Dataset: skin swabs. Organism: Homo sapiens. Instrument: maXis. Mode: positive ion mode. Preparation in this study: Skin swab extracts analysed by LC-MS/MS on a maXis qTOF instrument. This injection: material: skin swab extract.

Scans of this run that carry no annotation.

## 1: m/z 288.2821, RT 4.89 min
-----
106.0844(1000),
159.1178(189),
183.2055(189),
209.1479(224),
210.1389(224),
213.1251(179),
226.2073(383),
227.2175(171),
233.0711(296),
270.2790(176)
-----

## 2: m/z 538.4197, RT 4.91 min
-----
103.0759(236),
173.0901(166),
177.1117(218),
256.2773(255),
364.1621(172),
388.3396(1000),
476.4003(203),
507.2688(184),
515.7438(168),
536.3732(241)
-----

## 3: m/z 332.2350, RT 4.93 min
-----
188.1274(1000),
189.1299(99),
206.1382(156)
-----

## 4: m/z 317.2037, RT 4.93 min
-----
163.1112(326),
173.1304(534),
216.1501(487),
219.1364(720),
229.1646(349),
245.2224(360),
253.1940(551),
271.2055(1000),
273.2168(644),
315.3085(439)
-----

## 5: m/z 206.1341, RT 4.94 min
-----
102.0533(730),
124.0765(450),
126.0942(370),
165.1277(205),
170.1206(655),
188.1317(1000)
-----

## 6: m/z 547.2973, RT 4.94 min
-----
101.0994(817),
192.1146(725),
193.0518(961),
206.0156(870),
300.1874(809),
340.2109(793),
468.2962(1000),
531.3608(985),
545.2441(946),
545.3421(733)
-----

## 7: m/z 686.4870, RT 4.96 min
-----
89.0615(60),
177.1132(64),
193.0480(100),
354.2262(1000),
355.2307(145),
418.3511(63),
419.3605(80),
462.3827(85),
463.3798(45),
684.4867(64)
-----

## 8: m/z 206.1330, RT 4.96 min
-----
102.0517(215),
170.1189(1000),
188.1067(142),
188.1294(854)
-----

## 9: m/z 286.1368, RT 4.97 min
-----
135.0478(95),
143.0473(75),
151.1016(78),
161.0638(49),
171.0436(117),
201.0545(1000),
202.0075(44),
226.2191(98),
228.1476(46),
270.1846(43)
-----

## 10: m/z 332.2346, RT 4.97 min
-----
101.0896(77),
188.1278(1000),
198.1867(84),
206.1389(272),
225.1823(62),
275.1188(60),
286.1418(136),
314.1628(69),
315.1989(151),
330.2621(89)
-----

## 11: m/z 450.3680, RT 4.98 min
-----
103.0379(164),
162.1077(188),
171.1379(342),
212.2355(1000),
277.2167(162),
303.2142(195),
314.2241(197),
356.2757(184),
413.2405(164),
423.2904(170)
-----

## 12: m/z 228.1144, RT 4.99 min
-----
95.0849(631),
137.1297(429),
153.0166(678),
164.0653(477),
173.1549(503),
185.1278(664),
212.2357(1000),
213.2460(483)
-----
